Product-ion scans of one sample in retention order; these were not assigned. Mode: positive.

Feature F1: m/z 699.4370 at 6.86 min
369.1949 83%
387.2055 100%
410.2209 7%
699.4346 20%

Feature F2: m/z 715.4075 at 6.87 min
89.0601 3%
133.0858 2%
245.0472 6%
257.0833 4%
267.0680 51%
283.2637 3%
284.2664 3%
285.0789 19%
331.1344 3%
349.1480 11%
367.1572 22%
385.1672 100%
386.1711 7%
387.1678 22%
426.1994 3%

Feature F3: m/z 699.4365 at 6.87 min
335.0575 2%
369.1949 84%
387.2055 100%
410.2220 8%
699.4351 21%

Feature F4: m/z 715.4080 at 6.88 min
89.0605 4%
245.0473 28%
267.0680 26%
273.0428 2%
275.0577 5%
283.2644 4%
284.2665 3%
285.0790 13%
332.1430 3%
349.1467 16%
367.1559 30%
385.1672 100%
386.1706 6%
387.1695 5%
403.1777 2%
426.1950 4%

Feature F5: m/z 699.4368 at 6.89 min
335.0296 4%
335.0755 2%
369.1949 92%
387.2054 100%
410.2218 11%
699.4333 22%

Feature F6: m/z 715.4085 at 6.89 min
89.0603 5%
133.0858 3%
210.0000 2%
227.0375 3%
245.0473 44%
258.7422 3%
263.0562 3%
267.0677 6%
273.0430 5%
275.0590 4%
283.2637 5%
284.2672 4%
349.1460 18%
367.1564 40%
383.0596 3%
385.1675 100%
386.1704 7%
387.1677 4%

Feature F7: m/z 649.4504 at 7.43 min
59.0500 6%
73.0656 3%
131.1068 5%
177.0884 87%
193.1196 37%
207.0990 46%
223.1303 100%
251.1273 2%
253.1409 61%
269.1720 8%
283.1521 5%
297.1662 3%
299.1839 8%
316.2577 2%
369.2255 4%

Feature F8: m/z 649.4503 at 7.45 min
59.0500 3%
73.0656 3%
131.1067 4%
177.0884 81%
193.1197 35%
207.0990 51%
223.1302 100%
253.1406 56%
269.1719 10%
283.1515 4%
299.1820 7%
339.2147 3%
369.2240 4%

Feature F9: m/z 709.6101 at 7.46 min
69.0455 100%
155.0198 2%
171.0143 15%
173.0098 4%
259.2415 5%
379.3130 20%
402.0325 2%
405.2980 2%
407.2983 9%
457.3278 7%
537.9141 2%
691.5972 29%
709.6089 90%

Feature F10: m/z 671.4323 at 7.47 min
133.0859 2%
177.1122 1%
283.2632 18%
284.2666 18%
553.3313 3%
654.4852 1%
671.4273 100%

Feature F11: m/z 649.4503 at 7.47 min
59.0500 3%
131.1067 4%
177.0884 87%
193.1198 35%
207.0989 52%
223.1302 100%
251.1254 2%
253.1406 64%
269.1720 9%
283.1501 4%
297.1677 2%
299.1825 9%
339.2146 2%
369.2254 3%

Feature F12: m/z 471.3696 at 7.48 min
57.0707 3%
69.0706 4%
83.0861 5%
97.1017 5%
111.1171 3%
153.0034 11%
155.0192 8%
171.0140 100%
173.0102 5%
194.0302 5%
221.1025 10%
239.1130 68%
262.1302 4%
405.2873 5%
424.9515 13%
442.9642 3%
453.3596 4%
471.3691 46%

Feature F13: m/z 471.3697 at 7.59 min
57.0707 3%
69.0707 5%
83.0862 6%
97.1018 5%
111.1171 2%
153.0036 14%
155.0190 9%
171.0141 100%
173.0088 4%
194.0300 5%
221.1024 10%
223.0818 2%
237.0973 2%
239.1130 68%
262.1292 5%
405.2858 5%
453.3578 4%
471.3691 46%

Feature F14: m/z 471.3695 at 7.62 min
57.0708 2%
69.0706 4%
71.0862 2%
83.0862 5%
97.1017 5%
111.1169 2%
153.0034 13%
155.0191 10%
171.0140 100%
173.0091 5%
194.0299 5%
221.1024 9%
223.0820 2%
239.1130 66%
262.1292 4%
405.2851 5%
453.3608 4%
471.3688 44%

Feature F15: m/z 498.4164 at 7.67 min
57.0707 2%
137.0085 3%
153.0034 17%
155.0190 19%
156.1378 2%
171.0140 100%
172.1156 3%
194.0298 4%
221.1021 6%
223.1181 14%
239.1129 35%
391.3058 20%
407.3022 3%
475.3998 33%

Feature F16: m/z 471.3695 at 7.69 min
55.0551 3%
57.0707 3%
69.0706 5%
71.0863 2%
83.0862 6%
97.1017 5%
153.0034 14%
155.0192 9%
169.0349 2%
171.0140 100%
173.0089 4%
194.0299 5%
221.1024 9%
239.1130 69%
262.1292 5%
405.2852 4%
453.3582 4%
471.3685 48%

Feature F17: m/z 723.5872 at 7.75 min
133.0837 3%
171.0140 2%
177.1122 1%
309.2787 34%
393.2943 1%
407.3012 2%
457.3284 1%
705.5769 3%
723.5856 100%

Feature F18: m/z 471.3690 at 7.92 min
55.0551 2%
57.0707 3%
69.0706 4%
71.0862 2%
83.0862 6%
97.1017 5%
153.0035 17%
155.0191 9%
171.0141 100%
173.0093 5%
194.0302 5%
221.1024 11%
237.0977 2%
239.1130 69%
262.1291 4%
405.2848 5%
453.3593 5%
471.3693 41%

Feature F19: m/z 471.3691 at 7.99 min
55.0551 2%
57.0707 3%
69.0706 4%
83.0861 5%
97.1017 5%
111.1171 2%
153.0034 16%
155.0191 8%
169.0346 2%
171.0140 100%
173.0090 4%
194.0301 5%
221.1022 11%
239.1130 70%
262.1294 4%
405.2859 4%
453.3577 5%
471.3691 42%

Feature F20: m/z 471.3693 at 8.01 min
55.0550 2%
57.0707 3%
69.0706 4%
83.0862 5%
97.1016 5%
111.1172 3%
153.0034 16%
155.0191 9%
171.0140 100%
173.0092 5%
194.0302 4%
221.1023 11%
239.1130 70%
262.1290 4%
405.2849 5%
453.3587 5%
471.3687 42%

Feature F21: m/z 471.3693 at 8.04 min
55.0551 2%
57.0707 3%
69.0706 5%
83.0861 7%
97.1016 5%
111.1171 2%
153.0034 16%
155.0191 10%
169.0350 3%
171.0140 100%
173.0088 4%
194.0302 5%
221.1024 10%
239.1129 69%
262.1288 4%
405.2849 4%
453.3575 4%
471.3691 41%

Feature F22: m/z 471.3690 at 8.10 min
57.0707 3%
69.0706 4%
71.0862 2%
83.0861 6%
97.1017 5%
111.1170 2%
153.0034 16%
155.0191 9%
169.0347 3%
171.0140 100%
173.0089 4%
194.0299 4%
221.1022 11%
239.1129 68%
262.1288 4%
405.2845 4%
453.3578 5%
471.3673 43%

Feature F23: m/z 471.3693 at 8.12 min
55.0550 2%
57.0707 3%
69.0706 4%
83.0862 5%
97.1016 5%
111.1173 2%
153.0034 16%
155.0191 9%
169.0352 2%
171.0140 100%
173.0090 4%
194.0301 5%
221.1023 9%
239.1129 68%
262.1288 4%
405.2856 4%
453.3586 4%
471.3681 43%

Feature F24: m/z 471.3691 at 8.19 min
55.0551 2%
57.0707 3%
69.0707 4%
83.0862 5%
97.1017 5%
111.1172 2%
153.0035 16%
155.0191 9%
169.0351 2%
171.0141 100%
173.0089 3%
194.0301 5%
221.1025 10%
239.1130 68%
262.1294 4%
405.2847 4%
453.3595 5%
471.3693 43%

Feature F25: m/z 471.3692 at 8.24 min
55.0550 2%
57.0707 2%
69.0706 4%
83.0861 6%
97.1016 5%
111.1172 2%
153.0034 16%
155.0191 9%
169.0348 2%
171.0140 100%
173.0086 3%
194.0300 5%
221.1023 10%
239.1129 66%
262.1289 3%
405.2849 5%
453.3585 4%
471.3685 51%

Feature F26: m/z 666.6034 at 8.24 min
73.0655 11%
137.0086 2%
153.0034 15%
155.0191 19%
171.0140 100%
194.0302 5%
389.2902 2%
391.3058 35%
407.3011 5%
414.3224 2%
643.5874 17%
648.6108 12%

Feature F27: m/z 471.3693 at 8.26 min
55.0551 2%
57.0707 3%
69.0706 4%
83.0862 6%
97.1017 5%
111.1172 3%
153.0035 15%
155.0191 9%
169.0350 2%
171.0140 100%
173.0083 3%
194.0302 4%
221.1024 10%
239.1130 68%
262.1289 4%
405.2856 4%
453.3590 4%
471.3683 58%

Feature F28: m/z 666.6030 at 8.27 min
73.0655 9%
135.0806 5%
137.0085 3%
153.0034 15%
155.0190 20%
171.0140 100%
194.0302 5%
389.2896 3%
391.3058 37%
407.3008 5%
414.3214 3%
643.5876 20%
648.6106 4%

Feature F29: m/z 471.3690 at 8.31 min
55.0550 3%
57.0707 3%
69.0706 5%
71.0863 2%
83.0861 5%
97.1017 5%
111.1172 2%
153.0035 16%
155.0191 8%
171.0140 100%
173.0088 3%
194.0301 5%
221.1024 10%
239.1130 68%
262.1293 3%
405.2848 4%
453.3576 4%
471.3688 48%

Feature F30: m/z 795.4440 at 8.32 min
62.0320 1%
69.0455 13%
110.9568 1%
119.9187 1%
211.0270 1%
225.0430 4%
227.0223 3%
229.0018 1%
259.1004 1%
382.0211 1%
393.2936 1%
461.3326 3%
705.5814 1%
777.6174 1%
795.4445 100%

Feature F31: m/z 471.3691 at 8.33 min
55.0550 2%
57.0707 3%
69.0706 4%
83.0861 6%
97.1016 5%
111.1172 3%
153.0034 16%
155.0191 8%
169.0352 2%
171.0140 100%
173.0087 2%
194.0303 5%
221.1023 10%
239.1130 67%
262.1289 4%
405.2858 4%
453.3579 5%
471.3689 42%

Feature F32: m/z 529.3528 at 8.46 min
69.0452 1%
82.9147 1%
89.0604 1%
91.1011 1%
333.0323 1%
334.9726 1%
365.1483 3%
383.1581 2%
401.1667 15%
406.1730 1%
419.1779 30%
424.1815 4%
437.1879 7%
442.1943 11%
447.2008 2%
465.2168 2%
509.3416 1%
529.3492 100%

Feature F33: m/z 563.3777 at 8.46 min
59.0499 2%
131.1072 4%
177.0884 96%
193.1201 12%
207.0991 100%
223.1303 53%
251.1251 3%
253.1409 74%
283.1515 29%
299.1830 7%
329.1935 23%
369.2242 5%
481.2219 21%
499.1188 2%
499.2324 5%

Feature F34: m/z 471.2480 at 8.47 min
171.0141 31%
194.9410 100%
205.9700 8%
209.9279 8%
212.9513 66%
217.9569 87%
219.9854 19%
223.9794 10%
227.9386 23%
234.0004 23%
235.9672 18%
239.1123 21%
248.0173 16%
262.0324 8%
335.0041 10%
415.1958 10%
433.2063 9%
448.2771 22%

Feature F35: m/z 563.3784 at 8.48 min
131.1070 4%
177.0884 93%
193.1202 11%
207.0990 100%
223.1302 49%
253.1409 73%
283.1516 29%
299.1818 5%
329.1931 28%
369.2242 6%
481.2206 3%

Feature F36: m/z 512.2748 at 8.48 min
176.9297 3%
194.9408 31%
212.9513 20%
217.9567 100%
219.9846 3%
227.9383 3%
234.0007 4%
235.9672 25%
248.0163 3%
258.9833 8%
262.0318 2%
415.1958 3%
433.2064 3%
448.2309 2%

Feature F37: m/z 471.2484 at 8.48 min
171.0141 16%
194.9409 100%
205.9698 8%
209.9278 10%
211.9435 9%
212.9513 74%
217.9567 79%
219.9847 15%
223.9805 8%
227.9387 32%
234.0007 19%
235.9676 21%
239.1125 9%
248.0159 13%
262.0319 8%
415.1973 10%
433.2072 9%
448.2758 20%

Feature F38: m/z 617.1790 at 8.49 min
277.8645 2%
294.8652 13%
302.8578 3%
312.8759 100%
322.8667 2%
330.8499 12%
330.8879 5%
335.8932 8%
340.8696 9%
548.1532 3%
551.1373 3%

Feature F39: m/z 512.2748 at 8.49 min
176.9299 3%
194.9408 49%
212.9514 33%
217.9568 100%
219.9850 4%
227.9386 4%
234.0005 3%
235.9674 27%
248.0166 3%
258.9835 8%
415.1963 4%
433.2077 2%

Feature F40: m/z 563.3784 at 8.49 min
59.0500 2%
131.1068 4%
177.0884 94%
193.1201 13%
207.0992 100%
223.1304 51%
251.1254 2%
253.1409 70%
269.1715 3%
283.1516 27%
299.1833 6%
329.1938 23%
369.2240 6%
505.8970 2%

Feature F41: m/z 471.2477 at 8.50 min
171.0139 14%
194.9408 100%
205.9698 9%
209.9278 12%
212.9514 75%
217.9567 76%
219.9854 19%
227.9383 28%
234.0008 25%
235.9679 22%
237.9954 9%
239.1127 10%
248.0159 17%
252.0110 9%
258.9835 9%
415.1971 13%
433.2077 10%
448.2752 16%

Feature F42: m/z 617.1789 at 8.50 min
199.0844 2%
245.2796 2%
277.8639 3%
286.8618 3%
294.8644 12%
301.8460 3%
311.8824 2%
312.8761 100%
322.8589 3%
330.8505 13%
330.8883 6%
334.9796 3%
335.0148 7%
335.8922 7%
340.8717 6%

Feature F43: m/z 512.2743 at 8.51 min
176.9296 4%
194.9408 49%
209.9279 2%
212.9514 32%
217.9568 100%
219.9845 3%
227.9384 4%
234.0009 3%
235.9673 26%
248.0163 3%
258.9834 7%
262.0318 2%
415.1965 3%
433.2074 2%

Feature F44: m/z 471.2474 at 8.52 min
171.0137 12%
194.9407 100%
209.9278 14%
211.9439 9%
212.9511 78%
217.9568 76%
219.9843 19%
223.9800 10%
227.9387 31%
234.0006 20%
235.9669 20%
237.9956 10%
248.0164 13%
334.9825 11%
335.0275 10%
415.1973 11%
433.2043 8%
448.2748 17%

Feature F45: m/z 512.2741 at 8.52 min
176.9299 3%
194.9408 47%
212.9513 34%
217.9567 100%
219.9845 3%
227.9386 4%
234.0004 4%
235.9673 27%
248.0158 4%
258.9834 8%
262.0319 2%
415.1958 4%
433.2079 3%

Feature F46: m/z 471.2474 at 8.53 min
171.0144 10%
183.9115 9%
194.9411 100%
205.9690 12%
209.9283 20%
212.9515 98%
217.9569 91%
219.9853 19%
227.9380 32%
234.0000 23%
235.9671 36%
237.9956 11%
248.0165 21%
262.0316 13%
334.9783 12%
335.0185 19%
415.1961 11%
448.2766 23%

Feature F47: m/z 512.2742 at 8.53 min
176.9297 3%
194.9408 46%
212.9513 32%
217.9567 100%
219.9845 3%
227.9386 4%
234.0003 3%
235.9672 27%
248.0166 3%
258.9832 6%
262.0316 2%
415.1960 4%
433.2060 3%

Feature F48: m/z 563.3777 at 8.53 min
59.0500 4%
131.1070 4%
176.8430 2%
177.0885 100%
193.1194 13%
207.0990 95%
223.1303 49%
253.1407 68%
283.1519 24%
299.1832 7%
301.1649 2%
329.1938 20%
369.2271 5%
487.5578 2%

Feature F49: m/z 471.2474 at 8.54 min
171.0139 9%
176.9306 9%
194.9408 100%
209.9275 9%
212.9514 75%
217.9571 81%
219.9853 16%
223.9803 10%
227.9379 31%
234.0011 19%
235.9674 18%
248.0162 17%
262.0307 12%
334.9763 15%
335.0186 11%
415.1981 10%
433.2060 11%
448.2744 14%

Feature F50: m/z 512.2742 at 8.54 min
176.9298 4%
194.9408 45%
212.9513 34%
217.9568 100%
219.9847 3%
227.9380 3%
234.0008 3%
235.9673 25%
248.0159 3%
258.9836 7%
415.1980 4%
433.2072 3%

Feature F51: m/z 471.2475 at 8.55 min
171.0141 16%
183.9121 11%
194.9408 100%
205.9692 10%
212.9511 74%
217.9563 77%
219.9851 17%
227.9389 30%
234.0011 17%
235.9673 18%
237.9960 10%
239.1133 10%
248.0166 14%
252.0115 12%
334.9756 10%
335.0178 21%
415.1980 15%
448.2764 20%

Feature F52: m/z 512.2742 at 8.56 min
176.9297 4%
194.9409 46%
212.9514 32%
217.9568 100%
219.9855 3%
227.9379 4%
234.0008 4%
235.9674 26%
237.9953 2%
248.0164 4%
258.9837 6%
415.1938 3%
433.2082 3%

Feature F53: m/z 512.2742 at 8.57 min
176.9303 4%
194.9408 45%
212.9513 32%
217.9568 100%
219.9844 3%
227.9383 4%
234.0008 4%
235.9673 28%
248.0170 4%
258.9833 7%
415.1958 3%
433.2048 3%

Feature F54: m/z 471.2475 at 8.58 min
171.0141 11%
176.9304 9%
194.9408 100%
209.9274 9%
212.9514 71%
217.9563 81%
219.9844 12%
227.9386 21%
234.0009 20%
235.9669 17%
237.9958 12%
241.1136 7%
248.0160 11%
262.0306 8%
334.9721 15%
335.0154 23%
433.2054 10%
448.2745 11%

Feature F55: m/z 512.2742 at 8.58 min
176.9294 4%
194.9408 46%
212.9512 32%
217.9567 100%
219.9850 3%
227.9381 3%
234.0005 3%
235.9672 27%
248.0162 2%
258.9826 6%
262.0322 2%
335.0090 3%
415.1976 4%
433.2074 2%

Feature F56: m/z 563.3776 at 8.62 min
116.0400 4%
139.1623 5%
177.0884 91%
193.1206 10%
207.0990 100%
211.0956 5%
223.1303 47%
253.1408 64%
283.1528 22%
299.1815 6%
329.1926 19%
334.9951 12%
335.0348 12%
335.1297 7%
369.2240 6%
377.0224 4%
435.9822 4%
518.5330 4%

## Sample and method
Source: Althaea officinalis
Mass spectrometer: Orbitrap Fusion
This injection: material: flower; setting: botanical garden, adult live plants
Project: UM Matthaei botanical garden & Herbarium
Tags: Plant peptides
Accession: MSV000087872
